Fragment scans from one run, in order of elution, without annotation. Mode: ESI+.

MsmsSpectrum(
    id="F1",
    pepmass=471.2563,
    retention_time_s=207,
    masses=[124.087, 129.104, 136.077, 137.081, 147.046, 159.093, 209.106, 229.154, 246.136, 281.126, 317.185, 331.183, 389.725, 390.224, 394.208, 439.269, 451.223, 471.256],
    heights=[22, 17, 100, 21, 14, 20, 13, 13, 26, 16, 40, 24, 69, 24, 12, 31, 25, 17]
)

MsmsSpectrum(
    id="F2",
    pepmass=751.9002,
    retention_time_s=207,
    masses=[169.136, 187.106, 228.137, 328.216, 534.288, 591.419, 592.421, 605.785, 617.201, 704.569, 748.379, 748.890, 749.334, 749.510, 749.602, 749.842, 750.399, 751.902],
    heights=[5, 6, 5, 6, 4, 22, 25, 4, 6, 5, 8, 5, 6, 84, 5, 7, 12, 100]
)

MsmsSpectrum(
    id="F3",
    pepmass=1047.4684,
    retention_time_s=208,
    masses=[168.074, 429.210, 513.242, 581.701, 583.336, 585.234, 606.317, 620.344, 660.286, 675.292, 676.307, 697.298, 789.855, 805.357, 918.372, 1044.569, 1045.496, 1047.465],
    heights=[3, 2, 3, 3, 2, 3, 3, 2, 3, 5, 4, 3, 3, 3, 3, 3, 3, 100]
)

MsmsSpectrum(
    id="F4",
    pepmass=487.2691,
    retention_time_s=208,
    masses=[110.072, 120.082, 129.103, 156.105, 171.110, 197.127, 201.123, 215.141, 229.118, 240.131, 242.145, 243.134, 244.090, 245.077, 245.185, 260.158, 286.139, 357.177],
    heights=[24, 18, 40, 18, 25, 18, 100, 39, 44, 20, 36, 45, 19, 47, 31, 31, 23, 31]
)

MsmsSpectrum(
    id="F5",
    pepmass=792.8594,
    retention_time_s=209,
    masses=[285.122, 303.127, 459.218, 499.189, 517.201, 519.194, 535.217, 580.268, 671.289, 680.270, 681.279, 698.280, 699.276, 700.271, 789.409, 789.457, 790.386, 792.859],
    heights=[7, 10, 6, 7, 16, 7, 16, 8, 9, 16, 7, 24, 9, 7, 8, 6, 15, 100]
)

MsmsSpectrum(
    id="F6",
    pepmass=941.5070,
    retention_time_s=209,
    masses=[129.102, 227.108, 282.158, 322.138, 339.160, 414.124, 439.260, 439.293, 456.275, 473.214, 489.227, 517.199, 638.746, 654.319, 711.355, 887.455, 939.414, 941.514],
    heights=[5, 5, 8, 5, 7, 5, 10, 7, 6, 8, 5, 6, 5, 6, 5, 5, 7, 100]
)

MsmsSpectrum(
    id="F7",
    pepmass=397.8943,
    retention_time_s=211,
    masses=[86.099, 120.082, 121.086, 127.090, 136.074, 143.120, 155.083, 169.135, 172.109, 175.119, 186.087, 212.099, 213.122, 231.114, 256.140, 268.162, 313.193, 362.222],
    heights=[41, 64, 24, 19, 35, 27, 61, 57, 21, 30, 19, 30, 52, 100, 30, 24, 22, 72]
)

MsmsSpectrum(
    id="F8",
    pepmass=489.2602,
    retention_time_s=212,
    masses=[143.117, 156.083, 171.113, 197.132, 200.139, 201.123, 202.122, 215.147, 229.120, 229.153, 242.150, 243.133, 245.183, 263.138, 272.170, 344.181, 356.216, 479.173],
    heights=[21, 17, 17, 21, 19, 100, 22, 19, 39, 27, 40, 40, 20, 48, 16, 16, 20, 17]
)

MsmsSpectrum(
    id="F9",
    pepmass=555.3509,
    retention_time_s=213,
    masses=[120.084, 129.104, 136.076, 166.089, 182.079, 218.148, 227.098, 229.153, 295.129, 297.148, 298.172, 325.142, 392.133, 397.208, 438.234, 496.353, 553.302, 555.351],
    heights=[13, 18, 25, 10, 10, 18, 10, 12, 7, 10, 8, 7, 7, 9, 11, 9, 9, 100]
)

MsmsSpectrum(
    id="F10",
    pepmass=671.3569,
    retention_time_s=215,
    masses=[136.076, 187.141, 199.109, 201.127, 217.154, 227.103, 229.120, 243.134, 245.072, 298.177, 326.168, 327.171, 344.184, 441.200, 443.248, 444.249, 455.211, 554.277],
    heights=[5, 8, 15, 14, 13, 100, 12, 5, 6, 5, 48, 15, 7, 5, 75, 16, 6, 15]
)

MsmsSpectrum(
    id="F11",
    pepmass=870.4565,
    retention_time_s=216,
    masses=[287.135, 398.166, 399.162, 400.175, 469.238, 497.233, 498.252, 610.311, 622.282, 628.328, 629.335, 630.330, 640.286, 721.355, 722.362, 739.361, 740.361, 870.453],
    heights=[10, 52, 8, 9, 8, 21, 8, 8, 12, 100, 25, 8, 19, 12, 9, 34, 14, 76]
)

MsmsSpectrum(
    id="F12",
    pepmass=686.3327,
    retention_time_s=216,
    masses=[136.075, 202.082, 229.154, 233.097, 303.128, 368.154, 386.166, 404.175, 517.208, 620.831, 673.989, 674.328, 679.855, 679.988, 680.352, 680.657, 680.865, 686.332],
    heights=[21, 32, 19, 30, 39, 29, 28, 17, 29, 19, 27, 17, 76, 28, 89, 34, 46, 100]
)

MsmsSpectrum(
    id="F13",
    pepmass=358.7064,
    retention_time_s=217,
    masses=[86.103, 112.084, 115.091, 116.070, 143.082, 156.102, 173.128, 185.104, 195.114, 212.139, 217.137, 228.114, 237.134, 238.138, 254.161, 259.157, 263.137, 301.152],
    heights=[29, 10, 11, 13, 17, 10, 100, 47, 29, 18, 14, 10, 38, 12, 76, 15, 22, 10]
)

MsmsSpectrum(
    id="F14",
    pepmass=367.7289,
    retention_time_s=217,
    masses=[86.099, 110.074, 120.082, 129.102, 132.102, 157.133, 166.062, 181.108, 185.127, 207.124, 209.104, 235.119, 236.122, 237.097, 304.174, 306.152, 322.186, 350.179],
    heights=[4, 8, 7, 6, 7, 19, 15, 7, 5, 10, 13, 100, 15, 8, 11, 18, 8, 5]
)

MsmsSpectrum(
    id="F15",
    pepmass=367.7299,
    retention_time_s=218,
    masses=[86.099, 110.073, 120.082, 157.134, 162.104, 166.063, 181.109, 207.123, 209.103, 235.118, 236.122, 237.095, 288.148, 304.174, 306.153, 307.158, 322.184, 350.180],
    heights=[20, 26, 10, 32, 8, 27, 8, 25, 25, 100, 13, 6, 5, 6, 28, 8, 8, 6]
)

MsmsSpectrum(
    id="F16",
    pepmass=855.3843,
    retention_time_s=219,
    masses=[350.131, 368.146, 503.277, 513.188, 531.226, 532.212, 672.311, 736.338, 736.835, 741.341, 742.348, 764.847, 765.370, 846.380, 852.411, 852.898, 853.438, 855.387],
    heights=[12, 21, 8, 10, 7, 11, 7, 17, 13, 49, 15, 15, 12, 10, 9, 13, 8, 100]
)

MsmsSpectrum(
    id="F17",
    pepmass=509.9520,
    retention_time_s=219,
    masses=[86.099, 102.054, 120.082, 129.104, 159.075, 173.095, 185.093, 186.124, 201.122, 202.083, 203.066, 230.072, 231.066, 231.100, 235.108, 279.169, 386.178, 509.950],
    heights=[25, 15, 100, 71, 18, 17, 23, 29, 26, 16, 18, 27, 31, 53, 33, 88, 29, 30]
)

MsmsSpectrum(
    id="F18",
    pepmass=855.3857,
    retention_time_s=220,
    masses=[182.079, 215.139, 239.101, 350.128, 368.148, 503.244, 531.203, 686.294, 736.343, 736.829, 741.348, 742.348, 844.775, 851.943, 852.419, 853.409, 853.484, 855.379],
    heights=[14, 16, 19, 16, 19, 17, 35, 15, 16, 29, 47, 29, 16, 14, 23, 20, 17, 100]
)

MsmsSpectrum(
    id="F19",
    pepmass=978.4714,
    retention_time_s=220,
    masses=[215.137, 394.199, 610.238, 646.360, 652.304, 658.316, 668.356, 733.407, 818.391, 844.137, 852.313, 854.515, 961.899, 975.522, 976.164, 976.427, 976.521, 978.473],
    heights=[9, 19, 9, 11, 9, 9, 9, 9, 9, 11, 8, 10, 11, 26, 12, 14, 15, 100]
)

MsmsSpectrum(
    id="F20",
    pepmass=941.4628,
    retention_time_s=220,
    masses=[183.148, 204.087, 503.241, 504.264, 676.328, 703.356, 704.364, 741.340, 742.345, 743.351, 752.386, 768.989, 777.569, 820.852, 937.422, 939.416, 939.530, 941.458],
    heights=[17, 15, 18, 12, 10, 25, 11, 100, 68, 26, 11, 11, 10, 10, 12, 11, 11, 58]
)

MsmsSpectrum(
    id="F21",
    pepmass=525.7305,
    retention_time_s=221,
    masses=[86.100, 129.104, 130.067, 132.105, 159.092, 169.078, 199.084, 201.123, 240.135, 256.108, 260.197, 273.135, 284.102, 301.132, 409.230, 508.702, 517.219, 525.731],
    heights=[18, 66, 27, 14, 39, 19, 18, 20, 40, 33, 51, 100, 14, 15, 13, 16, 19, 18]
)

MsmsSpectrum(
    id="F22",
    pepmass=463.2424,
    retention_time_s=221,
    masses=[120.083, 129.103, 136.073, 157.144, 170.115, 197.130, 215.137, 216.144, 225.124, 229.118, 231.041, 235.119, 261.153, 281.107, 286.172, 398.184, 426.179, 459.228],
    heights=[32, 24, 19, 14, 13, 22, 75, 14, 17, 18, 14, 100, 13, 18, 20, 30, 16, 23]
)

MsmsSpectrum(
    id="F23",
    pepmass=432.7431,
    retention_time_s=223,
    masses=[86.100, 120.084, 129.104, 130.108, 131.083, 157.062, 157.100, 166.086, 175.072, 201.124, 203.065, 226.115, 242.188, 244.127, 256.169, 260.087, 313.151, 393.250],
    heights=[9, 16, 100, 12, 9, 50, 8, 19, 29, 21, 46, 10, 24, 10, 17, 16, 17, 11]
)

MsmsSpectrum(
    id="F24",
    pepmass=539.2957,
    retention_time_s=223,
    masses=[110.072, 120.083, 132.104, 136.077, 159.090, 169.134, 197.126, 199.068, 216.097, 243.136, 244.092, 245.187, 259.093, 331.163, 441.304, 467.244, 493.200, 513.272],
    heights=[100, 39, 79, 26, 21, 49, 33, 21, 23, 21, 27, 41, 20, 30, 31, 32, 24, 30]
)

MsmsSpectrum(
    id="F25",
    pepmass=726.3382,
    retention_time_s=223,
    masses=[129.104, 130.106, 132.103, 226.118, 229.153, 373.172, 471.221, 540.248, 652.801, 662.331, 698.281, 717.349, 721.331, 723.874, 724.340, 724.380, 724.689, 726.336],
    heights=[23, 3, 9, 5, 4, 4, 4, 6, 6, 5, 7, 5, 4, 4, 6, 8, 4, 100]
)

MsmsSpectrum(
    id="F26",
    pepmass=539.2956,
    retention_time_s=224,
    masses=[86.100, 110.073, 120.084, 129.105, 132.102, 169.134, 197.128, 216.098, 217.135, 226.080, 245.185, 265.115, 293.116, 331.167, 441.306, 466.748, 493.202, 513.280],
    heights=[30, 100, 29, 23, 74, 42, 59, 41, 25, 25, 88, 23, 27, 35, 28, 24, 23, 34]
)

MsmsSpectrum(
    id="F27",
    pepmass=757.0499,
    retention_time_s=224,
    masses=[185.165, 187.105, 201.122, 213.160, 214.161, 229.151, 300.199, 315.170, 680.861, 685.993, 724.020, 750.704, 751.044, 751.380, 751.719, 754.386, 755.408, 757.049],
    heights=[48, 10, 10, 100, 9, 11, 15, 10, 10, 13, 9, 19, 33, 17, 12, 14, 17, 59]
)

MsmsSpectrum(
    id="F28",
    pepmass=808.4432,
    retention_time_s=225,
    masses=[244.123, 280.047, 358.179, 376.224, 483.755, 522.285, 588.782, 606.133, 640.328, 664.315, 677.305, 679.733, 705.385, 758.815, 803.636, 805.423, 806.406, 808.441],
    heights=[10, 6, 6, 6, 7, 7, 7, 6, 6, 5, 7, 9, 5, 6, 6, 6, 7, 100]
)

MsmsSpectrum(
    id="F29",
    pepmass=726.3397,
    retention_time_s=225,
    masses=[129.104, 213.158, 226.118, 240.136, 244.129, 258.143, 294.182, 356.171, 373.170, 423.224, 536.310, 604.304, 604.798, 698.285, 717.336, 717.843, 723.369, 726.337],
    heights=[18, 1, 2, 4, 4, 2, 5, 1, 3, 3, 1, 2, 1, 1, 1, 2, 1, 100]
)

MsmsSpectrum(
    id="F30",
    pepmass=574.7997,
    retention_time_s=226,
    masses=[157.100, 166.087, 185.093, 188.070, 197.130, 201.121, 240.096, 279.168, 342.199, 371.134, 406.233, 406.736, 407.237, 420.229, 498.264, 502.771, 503.272, 503.774],
    heights=[20, 53, 17, 20, 17, 19, 21, 23, 18, 16, 25, 18, 20, 23, 19, 100, 61, 16]
)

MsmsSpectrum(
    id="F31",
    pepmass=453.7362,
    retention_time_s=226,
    masses=[86.099, 120.083, 184.071, 185.054, 202.083, 212.103, 230.080, 249.127, 251.116, 269.126, 271.174, 281.114, 284.128, 288.204, 386.171, 417.240, 433.216, 451.229],
    heights=[25, 33, 39, 30, 50, 19, 100, 23, 21, 20, 30, 35, 21, 27, 33, 53, 19, 68]
)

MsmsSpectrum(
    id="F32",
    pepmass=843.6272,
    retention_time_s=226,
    masses=[267.137, 391.155, 420.731, 438.278, 455.253, 625.316, 655.769, 724.032, 744.757, 772.484, 807.916, 827.860, 841.097, 841.353, 841.431, 841.690, 841.890, 843.623],
    heights=[10, 8, 10, 8, 12, 9, 9, 8, 8, 9, 9, 9, 8, 8, 8, 9, 8, 100]
)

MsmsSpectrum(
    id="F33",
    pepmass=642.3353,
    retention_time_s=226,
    masses=[86.098, 159.091, 169.137, 171.121, 188.073, 197.133, 201.127, 227.101, 229.120, 244.087, 308.135, 309.155, 312.186, 326.149, 328.190, 415.223, 456.250, 642.333],
    heights=[12, 9, 9, 12, 8, 10, 14, 9, 15, 8, 16, 9, 11, 9, 8, 9, 20, 100]
)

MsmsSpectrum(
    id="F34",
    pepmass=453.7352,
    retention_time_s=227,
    masses=[84.084, 115.051, 120.089, 185.055, 201.124, 202.083, 213.048, 229.154, 230.076, 257.185, 271.175, 281.111, 282.113, 298.135, 304.158, 417.241, 451.224, 452.235],
    heights=[25, 26, 32, 34, 48, 53, 24, 27, 88, 25, 48, 35, 33, 23, 32, 100, 91, 43]
)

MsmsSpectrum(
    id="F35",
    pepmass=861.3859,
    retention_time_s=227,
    masses=[569.905, 631.280, 652.598, 665.543, 679.096, 726.557, 735.226, 742.393, 767.448, 814.822, 842.474, 852.348, 855.576, 858.623, 858.794, 859.370, 859.498, 861.388],
    heights=[3, 3, 3, 3, 4, 4, 3, 4, 3, 4, 3, 4, 4, 5, 3, 9, 4, 100]
)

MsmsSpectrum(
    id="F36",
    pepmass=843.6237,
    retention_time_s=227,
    masses=[173.093, 244.177, 403.721, 429.223, 455.246, 602.312, 614.082, 642.373, 662.808, 745.230, 781.078, 781.219, 810.775, 837.899, 840.091, 840.176, 841.410, 843.628],
    heights=[3, 3, 4, 3, 5, 3, 3, 3, 4, 3, 3, 3, 3, 3, 3, 3, 4, 100]
)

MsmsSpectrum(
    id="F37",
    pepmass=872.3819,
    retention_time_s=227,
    masses=[388.096, 415.257, 529.222, 576.250, 769.331, 794.249, 856.368, 861.367, 865.640, 865.878, 868.869, 869.125, 869.368, 869.642, 869.856, 870.376, 870.466, 872.388],
    heights=[6, 8, 9, 6, 8, 6, 6, 7, 6, 6, 9, 17, 16, 13, 7, 13, 6, 100]
)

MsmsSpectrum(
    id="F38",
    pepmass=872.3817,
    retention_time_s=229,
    masses=[643.258, 860.878, 861.126, 861.380, 861.638, 861.897, 864.117, 866.379, 866.878, 867.132, 867.378, 869.114, 869.434, 870.377, 870.615, 870.824, 870.867, 872.376],
    heights=[7, 18, 19, 28, 14, 18, 8, 12, 13, 12, 9, 11, 8, 20, 39, 8, 15, 100]
)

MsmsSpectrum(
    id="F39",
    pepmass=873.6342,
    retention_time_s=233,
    masses=[871.881, 872.132, 873.637],
    heights=[47, 100, 8]
)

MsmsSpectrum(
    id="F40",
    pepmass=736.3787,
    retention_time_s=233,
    masses=[175.108, 298.174, 472.275, 583.781, 584.278, 592.787, 593.289, 635.328, 635.840, 640.324, 640.827, 641.328, 649.327, 649.827, 698.860, 699.363, 699.867, 736.375],
    heights=[40, 30, 90, 49, 56, 34, 33, 46, 32, 100, 77, 25, 68, 53, 70, 51, 27, 85]
)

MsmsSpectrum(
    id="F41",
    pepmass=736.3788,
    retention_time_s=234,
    masses=[175.108, 298.174, 472.275, 473.281, 500.746, 549.267, 583.783, 584.285, 592.785, 619.340, 640.321, 640.822, 649.332, 649.833, 698.861, 699.363, 699.867, 736.378],
    heights=[59, 25, 58, 24, 24, 21, 56, 31, 42, 32, 100, 64, 30, 53, 86, 56, 34, 71]
)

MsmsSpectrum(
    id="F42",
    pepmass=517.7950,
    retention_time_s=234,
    masses=[84.048, 90.058, 102.056, 120.083, 129.104, 173.130, 183.078, 201.085, 201.122, 202.086, 219.101, 235.118, 277.115, 279.173, 300.188, 344.200, 398.173, 499.323],
    heights=[15, 14, 39, 88, 31, 100, 13, 60, 35, 14, 23, 14, 14, 16, 14, 14, 13, 18]
)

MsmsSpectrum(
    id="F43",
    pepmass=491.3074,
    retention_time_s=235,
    masses=[86.101, 120.084, 129.101, 157.099, 173.127, 201.121, 203.139, 204.140, 215.143, 263.138, 279.170, 284.125, 355.280, 383.264, 390.239, 468.365, 479.330, 486.253],
    heights=[37, 27, 26, 27, 24, 47, 44, 30, 25, 40, 48, 100, 30, 27, 37, 45, 28, 41]
)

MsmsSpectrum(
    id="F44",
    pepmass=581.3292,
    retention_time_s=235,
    masses=[86.100, 120.082, 129.103, 159.091, 187.147, 199.181, 201.125, 215.138, 226.118, 233.148, 263.104, 386.174, 492.268, 528.291, 547.777, 557.290, 557.797, 581.329],
    heights=[9, 5, 9, 6, 5, 9, 7, 6, 8, 14, 6, 6, 5, 5, 7, 7, 5, 100]
)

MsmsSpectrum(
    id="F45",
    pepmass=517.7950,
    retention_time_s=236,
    masses=[86.101, 102.060, 120.082, 132.105, 166.088, 173.126, 174.127, 201.091, 201.122, 215.138, 228.135, 229.155, 233.160, 330.146, 346.146, 361.210, 389.217, 459.240],
    heights=[33, 15, 100, 14, 13, 20, 27, 25, 48, 36, 16, 20, 17, 14, 14, 12, 13, 24]
)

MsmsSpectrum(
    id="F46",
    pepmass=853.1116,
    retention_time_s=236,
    masses=[725.550, 843.122, 843.372, 843.623, 843.874, 844.120, 844.382, 844.623, 845.134, 845.539, 848.586, 849.610, 849.685, 849.860, 850.437, 850.974, 851.395, 853.117],
    heights=[15, 39, 44, 90, 35, 53, 31, 15, 12, 15, 16, 13, 20, 21, 20, 18, 26, 100]
)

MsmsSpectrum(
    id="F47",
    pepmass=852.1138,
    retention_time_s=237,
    masses=[582.574, 807.990, 843.129, 843.368, 843.610, 843.885, 844.144, 844.378, 844.876, 845.906, 848.620, 848.877, 848.965, 849.369, 849.410, 849.479, 850.488, 852.110],
    heights=[22, 27, 66, 21, 74, 56, 21, 35, 24, 32, 39, 39, 21, 21, 20, 48, 26, 100]
)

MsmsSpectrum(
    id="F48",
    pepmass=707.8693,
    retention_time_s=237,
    masses=[177.085, 231.168, 258.107, 329.146, 415.250, 442.221, 583.782, 593.282, 608.801, 622.807, 640.327, 640.819, 649.324, 701.853, 704.900, 705.286, 705.908, 707.877],
    heights=[49, 37, 74, 96, 67, 45, 38, 40, 40, 100, 47, 41, 48, 45, 50, 44, 46, 61]
)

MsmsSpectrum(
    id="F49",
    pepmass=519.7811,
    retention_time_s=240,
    masses=[86.100, 120.085, 132.103, 197.128, 215.139, 216.144, 231.174, 235.118, 243.136, 279.173, 283.202, 287.128, 293.112, 370.177, 398.180, 399.257, 459.232, 477.241],
    heights=[20, 29, 52, 20, 100, 24, 15, 70, 13, 24, 11, 17, 18, 11, 36, 23, 22, 14]
)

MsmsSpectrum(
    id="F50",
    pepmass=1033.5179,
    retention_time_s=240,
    masses=[148.004, 271.111, 398.164, 497.224, 611.316, 628.327, 629.327, 630.336, 673.247, 741.407, 742.401, 803.349, 804.364, 843.637, 902.416, 903.429, 982.868, 1033.520],
    heights=[3, 3, 8, 3, 3, 38, 8, 3, 3, 16, 5, 7, 8, 5, 9, 7, 3, 100]
)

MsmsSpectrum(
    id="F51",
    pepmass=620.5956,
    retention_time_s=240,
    masses=[84.050, 120.082, 129.101, 209.092, 215.134, 230.112, 245.080, 263.141, 343.152, 354.163, 424.747, 435.210, 492.746, 508.201, 511.592, 544.301, 566.313, 583.297],
    heights=[12, 13, 24, 16, 30, 100, 14, 13, 13, 13, 12, 21, 13, 14, 12, 15, 14, 12]
)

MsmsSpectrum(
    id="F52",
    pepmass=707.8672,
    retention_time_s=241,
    masses=[86.100, 167.082, 185.091, 231.169, 298.175, 415.254, 416.257, 430.154, 562.319, 583.784, 584.280, 592.786, 593.285, 640.323, 640.828, 649.329, 649.828, 707.868],
    heights=[14, 13, 15, 41, 17, 100, 16, 15, 19, 38, 15, 17, 14, 32, 27, 23, 14, 52]
)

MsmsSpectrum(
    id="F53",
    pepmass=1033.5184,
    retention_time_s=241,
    masses=[103.062, 263.139, 279.134, 497.457, 628.331, 629.313, 707.850, 742.415, 785.383, 786.322, 803.368, 804.358, 865.111, 880.813, 902.421, 903.436, 983.802, 1033.519],
    heights=[8, 9, 8, 7, 56, 12, 7, 7, 8, 8, 8, 12, 9, 8, 15, 9, 10, 100]
)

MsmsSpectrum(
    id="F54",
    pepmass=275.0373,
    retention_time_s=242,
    masses=[98.005, 104.061, 123.006, 124.006, 125.000, 129.079, 145.076, 158.978, 160.973, 162.024, 189.036, 196.992, 202.076, 203.086, 204.096, 205.099, 238.053, 247.057],
    heights=[9, 8, 7, 10, 18, 21, 8, 100, 55, 8, 7, 8, 24, 15, 12, 8, 27, 8]
)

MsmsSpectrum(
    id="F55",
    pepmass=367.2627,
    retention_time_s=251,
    masses=[83.053, 84.086, 88.078, 98.099, 99.084, 100.080, 116.073, 116.109, 121.101, 127.094, 130.070, 140.146, 158.120, 158.151, 159.122, 170.156, 171.157, 217.130],
    heights=[32, 8, 6, 10, 6, 7, 21, 35, 8, 8, 6, 10, 100, 8, 11, 19, 7, 9]
)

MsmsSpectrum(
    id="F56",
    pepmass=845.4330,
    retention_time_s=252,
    masses=[231.114, 308.202, 415.258, 627.005, 751.635, 758.922, 778.890, 787.397, 796.612, 807.202, 829.111, 842.849, 843.122, 843.230, 843.375, 843.622, 843.874, 845.435],
    heights=[6, 5, 13, 5, 6, 5, 5, 8, 7, 5, 5, 6, 58, 10, 84, 100, 79, 18]
)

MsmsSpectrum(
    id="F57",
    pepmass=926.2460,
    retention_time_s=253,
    masses=[325.181, 359.173, 415.238, 420.266, 523.782, 632.335, 633.345, 691.699, 779.410, 780.415, 782.424, 886.844, 922.009, 922.433, 923.007, 923.474, 923.517, 924.014],
    heights=[5, 5, 8, 5, 9, 20, 7, 8, 14, 8, 6, 6, 100, 7, 58, 6, 6, 18]
)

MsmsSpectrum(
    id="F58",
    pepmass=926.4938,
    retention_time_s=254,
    masses=[319.142, 341.188, 523.780, 585.308, 603.845, 632.332, 633.335, 669.007, 691.393, 732.366, 779.408, 781.417, 860.875, 863.320, 900.431, 922.004, 923.015, 924.001],
    heights=[6, 6, 8, 11, 6, 20, 18, 6, 7, 6, 11, 10, 6, 5, 6, 100, 43, 25]
)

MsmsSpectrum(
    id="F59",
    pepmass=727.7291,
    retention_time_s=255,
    masses=[120.085, 143.119, 187.145, 188.146, 215.138, 216.140, 229.120, 325.181, 330.171, 370.711, 573.260, 656.696, 676.633, 713.066, 722.057, 725.390, 725.867, 727.729],
    heights=[7, 7, 100, 13, 57, 10, 12, 7, 10, 10, 12, 10, 10, 7, 10, 7, 14, 51]
)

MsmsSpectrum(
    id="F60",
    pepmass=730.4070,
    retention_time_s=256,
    masses=[143.122, 187.143, 188.145, 215.138, 216.141, 330.164, 331.164, 377.141, 426.194, 486.255, 722.079, 722.410, 723.893, 727.396, 727.733, 728.073, 728.408, 728.868],
    heights=[16, 100, 20, 37, 12, 17, 10, 26, 12, 16, 10, 10, 10, 33, 18, 34, 12, 11]
)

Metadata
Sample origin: Homo sapiens
Acquired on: maXis
Sample: method: Bruker maXis Impact II, C18 reversed-phase LC-MS/MS; clinical group: cystic fibrosis; material: sputum; extract: ethyl acetate and methanol
Title: Longitudinal CF Sputum Samples
Repository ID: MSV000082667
